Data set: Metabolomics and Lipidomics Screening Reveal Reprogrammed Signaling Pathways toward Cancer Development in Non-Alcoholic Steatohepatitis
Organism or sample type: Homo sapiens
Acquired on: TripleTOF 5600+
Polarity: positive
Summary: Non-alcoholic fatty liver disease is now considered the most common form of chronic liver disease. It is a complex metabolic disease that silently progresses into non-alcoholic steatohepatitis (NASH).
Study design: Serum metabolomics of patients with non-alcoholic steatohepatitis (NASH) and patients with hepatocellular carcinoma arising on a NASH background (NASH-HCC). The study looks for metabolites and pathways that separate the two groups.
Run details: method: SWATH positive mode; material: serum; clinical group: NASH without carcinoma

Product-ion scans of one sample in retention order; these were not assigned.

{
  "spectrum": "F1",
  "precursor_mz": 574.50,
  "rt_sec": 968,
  "ms2": [[569.292, 16], [568.398, 26], [565.282, 18], [564.301, 27], [563.324, 23], [561.301, 18], [560.203, 26], [558.282, 21], [557.282, 61], [556.281, 100], [555.288, 15], [553.293, 15], [528.180, 21], [521.210, 31], [497.207, 20], [464.277, 17], [283.175, 20], [104.107, 20]]
}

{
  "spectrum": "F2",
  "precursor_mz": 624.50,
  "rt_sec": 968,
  "ms2": [[619.365, 33], [618.367, 38], [617.369, 100], [617.174, 31], [616.173, 94], [615.336, 23], [613.333, 61], [613.181, 25], [612.183, 57], [611.383, 21], [611.185, 61], [610.188, 98], [609.362, 27], [606.373, 22], [603.306, 21], [601.336, 31], [361.275, 42], [355.068, 45]]
}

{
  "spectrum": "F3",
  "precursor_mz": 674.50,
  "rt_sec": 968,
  "ms2": [[664.427, 13], [663.390, 21], [663.301, 11], [662.398, 37], [661.394, 100], [661.256, 12], [660.454, 21], [659.248, 23], [656.431, 11], [655.352, 11], [654.134, 14], [653.317, 16], [651.324, 21], [643.417, 11], [429.092, 18], [427.366, 14], [371.232, 14], [329.154, 12]]
}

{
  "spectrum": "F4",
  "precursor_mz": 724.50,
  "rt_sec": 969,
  "ms2": [[722.424, 28], [717.351, 16], [717.221, 26], [715.343, 20], [712.430, 15], [711.435, 23], [710.423, 36], [709.415, 22], [708.427, 21], [707.419, 24], [706.421, 35], [705.416, 100], [704.484, 16], [703.382, 24], [701.391, 17], [425.135, 21], [409.164, 24], [184.073, 16]]
}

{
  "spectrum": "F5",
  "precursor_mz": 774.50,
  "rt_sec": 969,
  "ms2": [[772.535, 47], [771.427, 15], [768.512, 19], [766.450, 22], [765.370, 24], [764.458, 16], [763.285, 17], [760.575, 32], [759.567, 48], [759.230, 21], [758.571, 100], [758.427, 22], [758.221, 25], [752.453, 17], [751.445, 26], [750.448, 24], [409.164, 20], [184.072, 61]]
}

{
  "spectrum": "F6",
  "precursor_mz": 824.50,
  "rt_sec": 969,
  "ms2": [[822.535, 22], [821.513, 38], [820.523, 42], [819.410, 25], [818.563, 23], [817.572, 48], [816.558, 100], [813.545, 21], [813.450, 18], [812.547, 28], [811.575, 18], [811.498, 28], [808.579, 26], [807.569, 21], [807.475, 18], [807.302, 21], [806.583, 34], [425.134, 95]]
}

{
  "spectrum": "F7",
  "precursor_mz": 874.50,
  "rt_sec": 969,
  "ms2": [[869.362, 24], [868.512, 31], [866.571, 28], [865.454, 32], [863.415, 41], [862.968, 27], [861.593, 75], [861.449, 26], [861.380, 24], [860.595, 100], [859.539, 46], [857.546, 33], [857.350, 39], [856.397, 26], [855.403, 37], [851.451, 29], [580.291, 26], [556.280, 55]]
}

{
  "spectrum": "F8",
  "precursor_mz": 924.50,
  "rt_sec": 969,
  "ms2": [[922.567, 76], [921.540, 63], [920.555, 100], [912.814, 55], [910.399, 46], [909.472, 92], [908.472, 46], [907.444, 53], [907.374, 48], [906.471, 50], [906.238, 50], [904.623, 87], [904.469, 50], [903.059, 41], [901.584, 41], [692.383, 48], [662.424, 43], [580.288, 52]]
}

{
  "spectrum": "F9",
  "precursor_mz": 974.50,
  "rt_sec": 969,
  "ms2": [[971.613, 29], [970.062, 35], [969.587, 100], [969.030, 37], [968.632, 39], [968.163, 34], [967.539, 46], [966.560, 76], [965.849, 31], [965.531, 78], [961.132, 30], [959.415, 46], [957.504, 30], [957.267, 30], [953.559, 30], [953.404, 60], [556.280, 34], [416.218, 29]]
}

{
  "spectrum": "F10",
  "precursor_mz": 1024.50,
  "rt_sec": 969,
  "ms2": [[1020.764, 62], [1019.549, 53], [1016.319, 37], [1015.457, 51], [1014.592, 53], [1013.588, 76], [1011.366, 37], [1010.569, 41], [1009.579, 100], [1006.513, 41], [1006.352, 43], [1005.050, 45], [1004.545, 47], [1002.053, 49], [1001.549, 57], [926.474, 39], [702.329, 51], [416.216, 55]]
}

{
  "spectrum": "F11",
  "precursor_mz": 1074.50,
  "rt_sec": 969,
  "ms2": [[1072.042, 50], [1070.946, 65], [1070.526, 50], [1065.635, 45], [1062.617, 55], [1060.612, 63], [1059.646, 45], [1057.606, 100], [1057.454, 45], [1056.528, 95], [1055.598, 55], [1053.597, 48], [1053.393, 60], [1053.066, 50], [1052.557, 55], [702.342, 67], [556.286, 47], [416.212, 71]]
}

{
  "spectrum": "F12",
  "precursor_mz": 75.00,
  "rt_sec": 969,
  "ms2": [[72.081, 5], [72.044, 5], [69.045, 16], [68.051, 5], [65.037, 4], [62.928, 2], [61.032, 8], [60.049, 9], [59.049, 100], [56.051, 8], [55.052, 6], [53.037, 5], [53.001, 10], [51.022, 2]]
}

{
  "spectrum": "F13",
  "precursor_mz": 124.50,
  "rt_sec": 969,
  "ms2": [[122.096, 9], [121.030, 17], [118.088, 100], [116.066, 11], [114.090, 8], [101.062, 8], [93.055, 9], [91.055, 6], [79.056, 11], [77.039, 6], [73.066, 8], [70.067, 6], [65.040, 14], [61.030, 6], [59.073, 21], [59.049, 31], [58.065, 70], [53.038, 8]]
}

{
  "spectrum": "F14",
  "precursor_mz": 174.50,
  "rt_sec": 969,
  "ms2": [[170.096, 37], [163.121, 21], [162.107, 17], [159.072, 26], [158.153, 100], [156.082, 17], [152.144, 20], [149.023, 95], [141.066, 21], [135.043, 50], [133.065, 26], [133.037, 15], [132.081, 24], [121.028, 24], [115.054, 17], [107.050, 46], [91.052, 16], [77.039, 18]]
}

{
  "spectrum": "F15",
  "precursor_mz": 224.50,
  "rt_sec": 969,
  "ms2": [[222.116, 43], [221.085, 17], [220.184, 29], [217.109, 29], [214.256, 30], [205.159, 78], [177.059, 17], [165.056, 33], [159.066, 28], [158.028, 16], [149.024, 100], [133.101, 16], [129.069, 21], [117.066, 18], [95.086, 21], [93.069, 37], [91.054, 23], [77.038, 15]]
}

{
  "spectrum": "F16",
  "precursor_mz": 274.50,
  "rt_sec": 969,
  "ms2": [[271.183, 3], [270.275, 3], [265.139, 2], [258.273, 2], [257.300, 2], [256.298, 15], [249.183, 2], [205.086, 7], [201.043, 3], [165.094, 3], [150.026, 11], [149.023, 100], [121.028, 4], [119.085, 2], [119.049, 2], [95.085, 3], [81.069, 2], [57.070, 4]]
}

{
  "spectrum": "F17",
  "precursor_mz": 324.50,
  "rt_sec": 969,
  "ms2": [[320.294, 49], [318.296, 15], [317.194, 22], [314.342, 21], [313.328, 14], [312.326, 26], [302.306, 46], [301.145, 14], [299.188, 27], [297.240, 16], [284.295, 19], [279.230, 63], [277.215, 15], [243.121, 56], [187.057, 14], [169.050, 100], [165.091, 17], [141.055, 33]]
}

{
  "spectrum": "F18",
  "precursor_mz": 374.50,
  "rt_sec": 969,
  "ms2": [[372.313, 14], [371.288, 18], [370.295, 21], [367.185, 23], [365.279, 15], [361.164, 13], [359.161, 13], [358.282, 13], [356.149, 15], [355.216, 15], [355.149, 81], [354.217, 15], [353.208, 100], [352.203, 16], [351.192, 31], [267.121, 27], [149.022, 30], [119.048, 31]]
}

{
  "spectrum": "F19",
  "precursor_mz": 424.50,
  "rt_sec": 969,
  "ms2": [[420.246, 21], [416.312, 20], [415.261, 18], [415.209, 20], [413.227, 16], [410.168, 23], [409.255, 20], [409.161, 100], [407.300, 34], [405.262, 18], [403.242, 17], [395.313, 21], [387.181, 20], [267.124, 48], [149.020, 17], [119.085, 27], [119.048, 44], [112.894, 19]]
}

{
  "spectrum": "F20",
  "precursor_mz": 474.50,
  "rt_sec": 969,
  "ms2": [[470.344, 17], [469.304, 24], [467.298, 20], [466.333, 20], [465.275, 43], [464.300, 40], [461.246, 24], [455.256, 20], [454.323, 22], [453.167, 66], [452.277, 31], [446.124, 15], [445.123, 39], [430.088, 19], [429.089, 19], [341.017, 42], [184.074, 100], [127.076, 22]]
}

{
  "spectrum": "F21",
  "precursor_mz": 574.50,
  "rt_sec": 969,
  "ms2": [[571.316, 11], [568.397, 22], [565.277, 20], [564.308, 28], [561.205, 16], [560.203, 24], [559.302, 15], [558.291, 27], [557.366, 17], [557.283, 42], [556.282, 100], [553.293, 21], [551.301, 13], [542.205, 10], [528.176, 14], [521.204, 19], [497.205, 31], [104.105, 20]]
}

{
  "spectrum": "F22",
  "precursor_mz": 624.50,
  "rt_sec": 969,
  "ms2": [[619.344, 33], [618.371, 35], [617.361, 100], [617.162, 38], [616.167, 92], [615.331, 29], [614.334, 25], [613.332, 39], [612.179, 43], [611.180, 55], [610.180, 79], [609.376, 20], [606.353, 20], [601.325, 39], [584.146, 23], [391.318, 22], [361.270, 30], [355.068, 49]]
}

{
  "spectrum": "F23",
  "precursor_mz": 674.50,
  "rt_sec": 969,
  "ms2": [[667.443, 14], [665.389, 14], [665.296, 16], [663.400, 25], [663.317, 14], [662.394, 46], [661.394, 100], [660.469, 24], [660.273, 12], [659.352, 14], [659.262, 25], [658.354, 12], [657.341, 15], [656.430, 12], [651.402, 12], [429.087, 17], [355.157, 15], [339.176, 13]]
}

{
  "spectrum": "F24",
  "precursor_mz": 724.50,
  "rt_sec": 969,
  "ms2": [[722.437, 20], [719.377, 26], [717.221, 41], [715.406, 16], [711.404, 20], [710.422, 28], [709.407, 31], [707.437, 20], [706.414, 27], [705.407, 100], [704.464, 29], [702.412, 18], [701.360, 18], [499.353, 18], [497.338, 18], [426.136, 17], [425.134, 49], [409.159, 39]]
}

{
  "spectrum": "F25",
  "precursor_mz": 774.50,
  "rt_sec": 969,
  "ms2": [[772.539, 58], [771.431, 15], [770.492, 18], [769.435, 26], [768.487, 25], [766.487, 12], [765.370, 21], [760.578, 32], [759.568, 38], [758.566, 100], [758.217, 21], [757.373, 12], [755.383, 13], [753.375, 15], [751.436, 23], [750.433, 16], [409.160, 12], [184.071, 60]]
}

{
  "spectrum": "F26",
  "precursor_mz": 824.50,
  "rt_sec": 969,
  "ms2": [[822.522, 29], [821.537, 55], [820.535, 79], [819.449, 29], [819.376, 81], [817.601, 26], [817.541, 37], [816.564, 100], [815.527, 24], [813.466, 27], [812.534, 59], [806.562, 42], [805.468, 39], [804.547, 28], [801.393, 31], [761.443, 26], [532.273, 26], [425.135, 91]]
}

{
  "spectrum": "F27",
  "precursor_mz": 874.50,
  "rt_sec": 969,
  "ms2": [[871.737, 15], [871.520, 15], [869.454, 22], [865.410, 25], [864.435, 25], [863.391, 20], [861.590, 43], [860.587, 100], [860.453, 32], [860.184, 15], [857.507, 49], [856.572, 35], [855.336, 15], [853.482, 15], [678.436, 17], [556.278, 25], [532.283, 19], [343.072, 17]]
}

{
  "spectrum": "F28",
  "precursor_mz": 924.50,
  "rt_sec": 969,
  "ms2": [[922.546, 75], [922.474, 32], [922.280, 50], [921.527, 92], [918.334, 50], [909.491, 100], [908.290, 40], [907.472, 63], [906.643, 43], [906.347, 46], [905.475, 43], [904.621, 100], [902.527, 33], [888.209, 56], [694.383, 35], [690.385, 38], [581.279, 35], [556.281, 35]]
}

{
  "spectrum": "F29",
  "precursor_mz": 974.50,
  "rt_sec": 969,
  "ms2": [[972.860, 41], [972.131, 50], [970.573, 100], [969.552, 72], [968.593, 48], [967.546, 52], [966.558, 44], [965.531, 68], [964.249, 51], [961.566, 48], [960.541, 35], [957.469, 59], [956.529, 40], [954.469, 37], [954.157, 40], [950.537, 58], [902.218, 36], [416.208, 50]]
}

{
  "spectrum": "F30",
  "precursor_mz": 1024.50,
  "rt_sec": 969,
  "ms2": [[1022.005, 35], [1021.550, 39], [1020.651, 60], [1018.586, 44], [1017.472, 48], [1017.059, 33], [1015.590, 59], [1014.564, 33], [1014.470, 35], [1013.602, 90], [1011.586, 55], [1010.560, 42], [1009.536, 39], [1006.558, 35], [1003.465, 35], [1001.446, 39], [556.281, 69], [416.210, 100]]
}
